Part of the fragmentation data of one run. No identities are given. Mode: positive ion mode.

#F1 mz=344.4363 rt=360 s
132.0450 6
133.0517 7
147.0677 14
148.0755 14
211.9711 27
213.9687 28
226.9939 31
228.9914 33
278.8836 9
290.9005 9
305.9124 49
307.9098 100
308.9143 9
309.9083 47

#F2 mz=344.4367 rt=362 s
132.0445 10
133.0516 8
147.0680 21
148.0753 15
197.9679 5
211.9703 37
213.9686 35
226.9940 34
228.9918 35
278.8835 9
305.9120 52
307.9103 100
308.9133 11
309.9084 46

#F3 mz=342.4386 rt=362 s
132.0446 8
133.0522 6
147.0678 19
148.0753 13
211.9704 32
213.9683 24
226.9937 30
228.9919 24
278.8839 6
305.9121 59
306.9148 5
307.9099 100
308.9139 8
309.9080 30

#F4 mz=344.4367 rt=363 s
132.0446 8
133.0522 8
147.0679 21
148.0750 15
199.9655 5
211.9705 38
213.9686 37
226.9938 38
228.9922 35
278.8837 8
305.9120 50
307.9100 100
308.9136 12
309.9081 48

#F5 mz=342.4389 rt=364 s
132.0445 8
133.0521 7
147.0678 21
148.0752 13
211.9704 34
213.9683 24
226.9937 35
228.9920 27
278.8831 7
305.9122 61
306.9155 7
307.9102 100
308.9133 8
309.9087 30

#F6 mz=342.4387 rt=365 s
132.0445 8
133.0517 7
147.0674 21
148.0752 11
211.9703 32
213.9683 24
226.9940 32
228.9914 26
278.8838 7
305.9122 61
306.9157 5
307.9102 100
308.9138 10
309.9087 28

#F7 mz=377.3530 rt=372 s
72.0812 12
84.0814 10
95.0609 4
110.0718 4
120.0807 3
147.1158 4
306.2809 4
375.3385 4
377.3524 100

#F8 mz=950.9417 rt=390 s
110.0714 41
473.8729 2
473.9775 47
474.9804 9
475.8720 2
475.9754 100
476.9783 17
477.9737 42
478.9763 6

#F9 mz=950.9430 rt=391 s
110.0713 43
111.0740 2
473.9769 47
474.9799 8
475.9749 100
476.9777 17
477.9733 42
478.9759 6

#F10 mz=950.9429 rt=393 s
110.0715 43
111.0742 2
473.9779 45
474.9804 9
475.9758 100
476.9789 17
477.9741 42
478.9769 6

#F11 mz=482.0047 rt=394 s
98.0610 4
98.0706 4
110.0714 89
111.0742 42
278.8839 3
280.8826 2
478.9766 100
480.0054 27
482.0056 15

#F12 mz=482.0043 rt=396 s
98.0606 5
110.0711 91
111.0741 42
131.1289 2
278.8830 3
280.8813 3
420.9580 2
478.9755 100
480.0047 35
482.0040 20

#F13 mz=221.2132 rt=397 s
220.2060 11
221.2136 100

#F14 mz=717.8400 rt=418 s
240.9731 5
276.8858 13
278.8838 32
280.8819 12
292.8808 22
294.8788 50
296.8768 20
352.9684 8
376.9496 15
378.9475 37
380.9457 14
405.9586 11
715.8426 60
717.8409 100

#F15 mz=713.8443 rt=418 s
240.9732 16
276.8859 62
278.8838 62
292.8807 100
294.8788 98
296.8768 14
350.9702 15
352.9689 14
376.9496 80
378.9478 77
403.9605 28
405.9586 26
697.8320 14
713.8445 94

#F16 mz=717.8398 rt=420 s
240.9733 5
276.8859 12
278.8839 31
280.8820 12
292.8809 21
294.8789 48
296.8769 18
352.9684 7
376.9497 15
378.9478 36
380.9460 14
405.9586 11
715.8431 59
717.8411 100

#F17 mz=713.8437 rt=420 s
240.9726 16
276.8858 61
278.8836 60
292.8806 99
294.8786 100
296.8768 13
350.9705 15
352.9684 15
376.9492 79
378.9471 79
403.9603 25
405.9579 26
697.8325 14
713.8444 92

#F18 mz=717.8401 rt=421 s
240.9728 5
276.8855 14
278.8834 31
280.8817 13
292.8804 22
294.8784 53
296.8764 21
352.9683 8
376.9492 15
378.9472 38
380.9452 13
405.9581 11
715.8416 59
717.8397 100

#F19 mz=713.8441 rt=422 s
224.9906 13
240.9732 15
276.8854 62
278.8835 55
292.8805 100
294.8786 92
296.8768 13
350.9701 15
352.9681 15
376.9492 75
378.9476 77
403.9603 27
405.9581 25
713.8439 91

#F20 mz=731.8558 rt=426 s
72.0809 38
278.8835 17
280.8819 7
292.8805 12
294.8787 33
296.8762 11
364.9856 8
366.9839 24
368.9814 8
390.9654 10
392.9632 29
394.9612 10
729.8582 63
731.8563 100

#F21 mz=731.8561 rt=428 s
72.0811 42
278.8840 16
280.8821 7
292.8810 13
294.8786 34
296.8771 12
364.9851 10
366.9841 22
368.9827 8
390.9651 12
392.9636 28
394.9612 11
729.8582 68
731.8561 100

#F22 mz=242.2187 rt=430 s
79.0543 4
81.0703 5
96.0813 4
212.1901 6
220.2069 4
232.2054 4
233.2138 100
234.2203 19
242.2194 70

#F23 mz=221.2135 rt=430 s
220.2055 4
221.2138 100

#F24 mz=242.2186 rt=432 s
81.0706 4
95.0861 4
96.0816 4
107.0862 3
212.1904 6
221.2138 4
223.1333 3
232.2063 3
233.2143 100
234.2212 19
242.2197 73

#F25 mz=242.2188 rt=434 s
79.0555 3
95.0860 3
96.0810 3
212.1913 5
223.1333 4
232.2074 4
233.2145 100
234.2213 21
242.2200 65

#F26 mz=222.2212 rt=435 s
200.1903 3
222.2221 100

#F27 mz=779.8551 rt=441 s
93.0577 14
120.0808 100
121.0865 17
384.9507 7
412.9726 5
414.9839 9
438.9665 4
440.9646 12
442.9627 6
467.9751 6
483.9707 10
485.9695 4
777.8594 31
779.8576 52

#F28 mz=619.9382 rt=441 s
110.0709 9
198.9754 65
200.9730 33
276.8871 14
278.8845 18
376.9499 16
378.9480 20
540.0068 13
619.9407 100

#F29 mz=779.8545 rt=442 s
93.0577 14
120.0805 100
121.0867 14
384.9486 9
404.0422 4
414.9837 9
438.9672 5
440.9631 13
442.9630 5
467.9739 5
481.9735 4
483.9696 10
777.8594 31
779.8571 44

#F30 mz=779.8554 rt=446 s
93.0576 11
120.0807 100
121.0868 16
384.9501 7
402.0444 4
414.9831 8
438.9661 6
440.9639 10
442.9623 6
467.9745 5
483.9697 11
485.9691 4
777.8589 28
779.8575 40

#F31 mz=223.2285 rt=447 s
84.0812 4
221.2138 34
223.2289 100

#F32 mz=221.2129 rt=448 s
207.0312 7
221.2134 100

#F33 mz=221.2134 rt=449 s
95.0855 9
221.2135 100

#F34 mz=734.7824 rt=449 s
251.9653 13
253.9633 12
268.9677 38
270.9662 36
276.8857 43
278.8835 100
280.8816 37
347.8867 14
349.8842 38
351.8829 13
365.8966 36
367.8947 92
368.8983 10
369.8929 36

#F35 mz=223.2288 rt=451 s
200.1894 3
221.2133 35
223.2289 100

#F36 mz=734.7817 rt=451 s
251.9656 12
253.9640 12
268.9682 34
270.9659 33
276.8860 38
278.8832 100
279.8871 8
280.8816 33
347.8867 13
349.8847 29
351.8827 11
365.8976 28
367.8952 67
369.8935 26

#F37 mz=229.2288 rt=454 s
67.0547 2
81.0696 2
93.0695 2
95.0856 6
109.1007 4
175.1472 3
193.1583 2
207.1979 3
211.1685 2
229.2287 100

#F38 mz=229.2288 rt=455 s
69.0701 2
81.0702 2
84.0808 2
95.0859 4
96.0811 2
109.1005 2
207.1979 2
208.2049 2
229.2287 100

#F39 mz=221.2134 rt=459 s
221.2136 100

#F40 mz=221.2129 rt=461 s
81.0693 9
221.2134 100

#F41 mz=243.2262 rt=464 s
79.0546 4
81.0701 6
96.0816 5
233.2133 47
234.2216 100
235.2242 7
243.2266 75

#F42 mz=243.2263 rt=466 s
79.0552 4
81.0702 4
91.0546 4
93.0703 4
95.0855 5
96.0812 5
233.2136 35
234.2212 100
235.2244 6
243.2265 79

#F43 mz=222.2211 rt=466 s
221.2132 16
221.7155 4
222.2211 100

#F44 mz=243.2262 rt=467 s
81.0701 6
95.0858 4
96.0810 4
233.2135 32
234.2211 100
235.2246 5
243.2264 70

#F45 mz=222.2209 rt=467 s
149.0232 10
177.0543 3
222.2212 100

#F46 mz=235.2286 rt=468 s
81.0702 5
233.2129 14
235.2287 100

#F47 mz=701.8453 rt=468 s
110.0703 4
276.8851 11
278.8833 29
280.8813 12
352.9668 5
378.9462 6
699.8470 60
701.8454 100

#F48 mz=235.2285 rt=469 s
96.0806 4
233.2127 15
235.2289 100

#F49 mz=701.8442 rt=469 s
199.9655 3
218.1047 4
276.8856 12
278.8836 30
280.8813 12
318.9133 4
352.9676 6
378.9473 5
699.8486 62
701.8463 100

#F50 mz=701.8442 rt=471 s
110.0709 4
197.9675 5
199.9655 5
226.9870 5
239.9958 4
276.8850 19
278.8837 44
279.8867 4
280.8815 18
352.9693 6
378.9473 8
406.9436 6
699.8474 66
701.8458 100

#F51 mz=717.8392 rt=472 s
218.1044 4
278.8842 5
292.8797 20
294.8787 49
295.8823 4
296.8761 19
318.9160 3
350.9703 4
352.9687 8
376.9498 7
378.9482 14
380.9451 6
715.8428 60
717.8408 100

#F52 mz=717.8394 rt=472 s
276.8863 3
278.8840 9
292.8802 28
294.8784 64
295.8826 5
296.8764 24
318.9142 4
350.9709 3
352.9673 8
376.9495 6
378.9470 16
380.9459 6
715.8427 61
717.8398 100

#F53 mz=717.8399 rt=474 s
218.1048 4
278.8836 7
292.8804 26
294.8782 63
295.8820 5
296.8763 23
350.9706 4
352.9683 10
354.9657 3
376.9492 7
378.9469 18
380.9453 7
715.8426 63
717.8404 100

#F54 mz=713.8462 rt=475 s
72.0810 17
224.9906 13
276.8847 15
278.8838 13
292.8804 100
294.8785 95
296.8770 11
350.9702 16
352.9675 18
364.9856 10
366.9833 16
376.9495 29
378.9474 27
713.8486 87

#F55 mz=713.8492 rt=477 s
72.0811 17
224.9898 13
276.8854 16
278.8831 15
292.8803 100
294.8779 97
296.8759 16
350.9702 17
352.9677 15
364.9848 10
366.9834 11
376.9498 28
378.9472 25
713.8488 95

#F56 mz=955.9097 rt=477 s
109.0634 5
110.0710 100
111.0764 8
203.0920 13
204.0979 3
205.1077 98
206.1102 10
526.0272 4
935.9030 4
937.9001 7
938.9024 3
939.8997 4
953.9105 18
955.9094 25

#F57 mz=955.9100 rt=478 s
109.0630 4
110.0711 100
111.0767 7
203.0921 13
204.0974 3
205.1077 100
206.1110 10
526.0275 3
935.9010 6
937.8987 7
938.9028 3
939.8970 4
953.9103 18
955.9086 29

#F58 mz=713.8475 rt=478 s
72.0808 11
276.8843 15
278.8841 15
292.8800 100
294.8780 96
296.8769 13
316.9178 8
350.9700 16
352.9671 18
364.9846 9
366.9834 9
376.9488 26
378.9453 33
713.8475 92

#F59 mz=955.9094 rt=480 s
109.0631 6
110.0710 100
111.0770 7
203.0927 14
204.0987 3
205.1076 98
206.1109 11
526.0262 4
935.9004 5
937.8976 6
939.8985 4
951.9130 2
953.9112 17
955.9102 26

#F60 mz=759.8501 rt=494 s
100.0755 100
101.0784 5
294.8781 11
296.8763 4
376.2584 5
378.9466 7
398.2415 5
418.9607 17
420.9571 46
421.9604 7
422.9550 19
445.9726 6
447.9679 16
449.9659 7

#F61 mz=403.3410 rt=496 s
72.0808 12
84.0816 4
140.1426 37
141.1460 4
209.1278 6
290.2825 5
292.2019 8
293.1861 5
302.1859 12
376.2588 100
377.2617 22
386.3030 4
394.2701 5
401.3153 6

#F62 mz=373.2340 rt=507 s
209.1281 9
218.1273 7
275.1752 7
292.2025 10
302.1864 13
373.2347 100

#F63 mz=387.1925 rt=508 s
71.0492 3
83.0491 10
101.0598 4
147.1160 4
175.0151 100
176.0179 6
193.0256 2
227.0466 4
231.0775 7
275.0673 6
331.1302 75
332.1336 11
387.1924 64

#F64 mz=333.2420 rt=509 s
217.1576 6
234.2213 100
235.2275 20
235.7309 5
236.2362 7
297.2201 7
315.2314 25
316.2350 6
333.2417 10

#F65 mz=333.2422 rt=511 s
234.2214 100
235.2278 17
235.7311 6
315.2313 8
333.2439 5

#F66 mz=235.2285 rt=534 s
79.0544 5
81.0703 6
95.0853 5
96.0818 3
235.2288 100

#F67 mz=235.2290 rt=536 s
67.0550 4
79.0544 5
81.0701 6
95.0859 4
96.0814 3
107.0849 3
235.2289 100

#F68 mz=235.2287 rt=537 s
79.0540 4
81.0699 7
95.0856 5
214.2056 3
235.2286 100

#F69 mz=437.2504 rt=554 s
76.0756 100
237.1094 39
403.2448 46
422.3012 73
437.2502 37

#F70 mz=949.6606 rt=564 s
104.1067 21
184.0725 45
454.3280 3
496.3389 100
497.3417 27
498.3443 5
508.3402 5

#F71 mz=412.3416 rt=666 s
85.0285 41
412.3423 100

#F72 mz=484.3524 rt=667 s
98.9841 18
110.0707 5
173.0206 12
176.1181 6
188.1181 15
340.2379 11
358.2490 40
359.2520 11
400.2961 42
401.2999 11
481.9757 5
482.3246 6
484.3538 100

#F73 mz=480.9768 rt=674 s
122.0712 10
176.1178 15
188.1181 27
322.2278 13
340.2385 27
358.2492 100
359.2517 19
400.2974 95
401.2999 22
480.9763 11

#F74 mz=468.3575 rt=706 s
95.0606 6
164.1431 5
204.1736 6
214.1335 5
244.1806 6
246.1960 13
258.1960 7
284.2110 5
426.3108 18
427.3154 6
468.3585 100

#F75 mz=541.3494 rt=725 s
85.1017 3
86.0972 4
95.0859 4
104.1069 3
109.1014 3
123.1167 3
124.9997 5
184.0730 68
185.0764 6
369.3361 100
370.3396 22
371.3422 3
538.3882 15
539.3904 8

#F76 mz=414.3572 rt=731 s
85.0287 46
414.3584 100

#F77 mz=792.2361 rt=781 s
126.0647 6
138.0659 4
184.0724 15
282.2789 100
283.2821 19
515.9885 6
517.9849 11
519.9854 6
740.2025 10
742.2000 20
743.2034 9
744.2006 10

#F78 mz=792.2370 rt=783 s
126.0655 4
184.0737 12
204.0863 4
282.2789 100
283.2825 17
515.9872 8
517.9848 13
519.9852 5
740.2014 12
741.2086 4
742.2001 30
743.2034 10
744.1988 13
745.2019 4

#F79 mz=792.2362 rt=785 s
126.0657 4
184.0734 18
204.0865 5
282.2788 100
283.2822 20
515.9888 7
517.9868 14
519.9859 7
740.2010 11
741.2019 5
742.1995 25
743.2045 9
744.1976 13
745.2011 4

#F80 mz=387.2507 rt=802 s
95.0605 30
112.0865 5
138.0658 7
385.1300 10
387.2506 100

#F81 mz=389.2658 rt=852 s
95.0612 4
120.0807 100
121.0841 8
166.0858 85
167.0889 9
389.2655 59

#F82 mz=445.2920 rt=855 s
85.0297 6
442.3876 14
443.3906 4
445.2928 100

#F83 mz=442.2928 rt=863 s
345.2011 4
363.2523 5
410.2656 4
442.2924 100

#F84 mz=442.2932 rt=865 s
410.2677 5
440.3138 5
442.2935 100

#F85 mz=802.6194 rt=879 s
181.1227 3
184.0733 6
297.2209 3
315.2318 13
316.2349 3
333.2427 7
373.2345 2
375.2897 19
376.2926 5
393.2995 27
394.3034 8
415.2816 100
416.2851 28

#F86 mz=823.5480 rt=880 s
184.0724 17
204.0854 5
415.2818 46
416.2849 10
431.2556 100
432.2580 29
433.2555 10
433.2923 8

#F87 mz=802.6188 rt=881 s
181.1219 3
184.0736 19
204.0858 3
297.2211 2
315.2317 12
316.2366 2
333.2429 6
373.2362 2
375.2896 17
376.2935 4
393.2997 25
394.3038 6
415.2819 100
416.2854 24

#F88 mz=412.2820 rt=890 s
397.2718 17
412.2823 100

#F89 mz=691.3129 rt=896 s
70.0649 5
115.0866 40
116.0703 7
184.0733 8
691.3141 100

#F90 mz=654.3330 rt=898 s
147.1172 6
239.0458 5
337.0238 19
393.0860 31
394.0905 5
469.1176 4
525.1798 25
526.1843 6
581.2426 41
582.2467 15
583.2506 3
637.3044 100
638.3081 34
639.3109 7

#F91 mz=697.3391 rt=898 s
115.0865 5
147.1161 4
337.0238 15
393.0864 26
469.1191 4
525.1794 27
526.1827 6
581.2420 51
582.2454 15
637.3046 100
638.3076 36
639.3101 8
659.2867 62
660.2904 7

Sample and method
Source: Pseudoceratina (sponge)
Preparation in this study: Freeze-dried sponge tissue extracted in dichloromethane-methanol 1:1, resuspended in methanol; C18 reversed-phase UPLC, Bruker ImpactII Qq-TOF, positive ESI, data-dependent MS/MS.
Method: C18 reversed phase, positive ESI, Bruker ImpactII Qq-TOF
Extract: dichloromethane-methanol (1:1)
Material: frozen sponge tissue
Dataset: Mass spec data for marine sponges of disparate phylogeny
